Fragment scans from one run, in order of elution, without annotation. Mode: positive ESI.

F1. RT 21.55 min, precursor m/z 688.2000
	[431.0233] 100
	[433.0335] 98
	[432.0225] 60
	[430.0685] 26
	[357.0247] 25
	[342.9528] 19
	[429.0723] 16
	[359.0681] 13
	[358.0337] 11
	[356.0648] 8
	[345.0369] 8
	[341.9730] 7
	[344.0474] 6
	[362.9496] 5
	[341.0218] 5
	[360.9777] 4
	[355.0403] 4

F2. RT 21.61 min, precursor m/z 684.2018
	[341.0175] 100
	[359.0286] 81
	[355.0699] 72
	[221.0844] 47
	[429.0885] 44
	[149.0448] 32
	[225.0428] 28
	[281.0511] 20
	[285.0097] 19
	[400.9847] 16
	[239.0951] 14
	[299.0615] 12
	[207.0325] 9
	[266.9987] 8
	[147.0655] 8
	[475.0034] 8
	[223.0636] 6
	[418.9944] 5

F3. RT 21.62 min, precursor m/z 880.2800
	[237.0793] 100
	[238.0798] 26
	[239.0756] 22
	[311.0977] 6
	[223.0636] 5
	[163.0603] 5

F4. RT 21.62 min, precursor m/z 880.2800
	[831.1177] 100
	[830.3601] 17
	[237.0086] 17
	[237.9630] 6
	[609.1126] 5

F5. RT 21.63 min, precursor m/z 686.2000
	[343.0150] 100
	[341.0172] 84
	[359.0284] 75
	[361.0257] 70
	[221.0843] 60
	[357.0674] 57
	[149.0446] 56
	[355.0697] 52
	[225.0429] 48
	[342.0179] 42
	[360.0287] 37
	[356.0703] 29
	[431.0873] 29
	[285.0087] 26
	[281.0505] 24
	[402.9809] 24
	[239.0951] 22
	[223.0785] 21

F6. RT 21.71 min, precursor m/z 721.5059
	[184.0733] 100
	[185.0768] 11

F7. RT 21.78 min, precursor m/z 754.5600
	[393.2963] 100
	[392.2973] 68
	[394.2785] 53
	[362.2687] 28
	[736.5420] 26
	[363.2706] 17
	[361.2491] 16
	[613.6089] 5
	[735.6144] 4

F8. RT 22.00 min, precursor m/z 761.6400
	[184.0177] 100
	[185.0262] 31
	[743.5706] 21
	[185.9864] 11

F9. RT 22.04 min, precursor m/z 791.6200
	[184.0733] 100
	[185.0769] 30
	[186.0776] 20

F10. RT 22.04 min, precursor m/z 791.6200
	[184.0246] 100
	[185.0107] 30
	[186.0476] 15

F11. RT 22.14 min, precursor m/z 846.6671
	[788.5955] 100
	[787.5764] 44
	[837.1588] 12
	[530.4911] 10
	[531.5733] 7
	[664.6072] 6
	[703.9588] 5
	[704.7153] 5
	[816.2358] 5
	[532.6483] 4

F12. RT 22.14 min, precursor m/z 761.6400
	[184.0188] 100
	[185.0258] 24
	[743.6125] 18
	[186.0268] 12

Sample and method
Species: Homo sapiens
Instrument: LTQ Velos ETD
Clinical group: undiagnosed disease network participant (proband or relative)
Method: LC-MS/MS lipidomics, positive mode
Material: blood plasma
Study: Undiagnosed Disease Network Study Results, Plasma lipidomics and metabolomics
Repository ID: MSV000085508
